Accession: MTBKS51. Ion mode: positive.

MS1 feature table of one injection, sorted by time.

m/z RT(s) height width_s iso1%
182.977 546 4.9e1 2 -
111.985 547 4.2e1 8 -
149.954 547 3.9e1 9 -
425.140 548 7.7e1 12 -
486.108 549 7.5e1 5 -
419.230 550 8.2e1 18 -
433.242 554 3.7e1 7 -
369.175 555 4.1e1 4 -
475.254 555 3.8e1 3 -
288.292 556 5.4e1 18 -
242.287 556 4.9e1 5 -
475.258 557 3.9e1 5 -
389.194 559 7.2e1 7 -
409.168 559 6.3e1 12 -
790.395 560 7.5e1 9 -
267.126 562 8.5e1 4 -
409.160 562 6.0e1 5 -
242.289 562 5.0e1 20 27
281.107 563 4.9e1 4 -
433.250 563 3.8e1 8 -
267.124 565 7.9e1 4 -
790.385 565 7.4e1 5 -
389.188 565 6.4e1 5 -
425.138 565 5.3e1 9 -
474.250 565 1.1e2 6 -
139.988 567 4.2e1 3 -
130.968 568 8.2e1 82 -
141.964 569 7.6e1 5 -
110.019 570 6.0e1 135 -
154.990 572 6.5e1 14 -
149.955 573 4.2e1 9 -
141.962 576 7.3e1 49 16
115.968 577 3.8e1 24 -
154.991 579 6.0e1 23 -
111.986 581 4.0e1 28 -
387.191 582 3.8e1 13 -
149.957 582 5.1e1 19 -
186.961 584 1.0e2 68 -
325.239 590 5.4e1 8 30
139.990 593 5.4e1 30 -
297.246 600 5.6e1 11 -
337.239 601 4.7e1 21 -
191.182 601 7.7e1 15 21
135.118 601 7.5e1 28 19
325.242 602 3.8e1 8 -
149.955 604 4.9e1 15 -
158.005 609 9.9e1 45 -
128.954 609 7.6e1 51 -
154.993 609 4.9e1 8 -
390.324 614 5.8e1 12 -
354.286 616 6.0e1 33 25
191.182 617 5.3e1 20 -
149.956 617 4.7e1 25 -
139.987 617 3.9e1 8 -
141.965 620 6.4e1 3 -
337.237 622 4.3e1 6 26
184.989 623 4.1e1 6 -
158.005 626 1.1e2 138 -
390.326 626 5.0e1 15 -
346.302 629 7.4e1 3 -
154.992 630 4.9e1 6 -
128.952 631 6.1e1 8 -
141.961 633 7.0e1 17 -
182.974 636 4.7e1 3 -
184.988 638 4.9e1 8 -
149.956 639 5.1e1 22 -
154.993 639 4.6e1 8 -
141.963 640 7.6e1 24 -
184.988 648 4.8e1 15 -
354.287 651 4.2e1 8 -
154.987 653 5.6e1 3 -
130.013 658 6.0e1 3 -
139.991 658 5.3e1 36 -
141.960 659 5.9e1 5 -
182.977 659 4.7e1 4 -
184.985 661 4.3e1 8 -
128.954 661 5.9e1 40 -
186.960 667 7.2e1 10 -
186.964 670 7.2e1 4 -
141.962 671 7.0e1 23 -
184.989 671 5.2e1 11 -
186.960 675 6.6e1 2 -
184.990 681 4.7e1 3 -
154.990 682 4.5e1 8 -
186.961 686 6.2e1 5 -
141.965 687 6.8e1 5 -
111.522 692 4.1e1 61 -
182.974 693 6.2e1 4 -
113.967 695 8.0e1 67 -
141.964 697 7.6e1 28 -
149.956 698 5.8e1 52 -
440.361 706 7.4e1 5 -
498.401 706 3.8e1 4 -
186.969 706 7.2e1 5 -
154.990 708 6.1e1 7 -
396.335 708 5.0e1 10 -
128.953 708 3.9e1 18 -
366.324 709 4.7e1 20 -
151.955 712 4.3e1 8 -
130.969 712 4.3e1 28 -
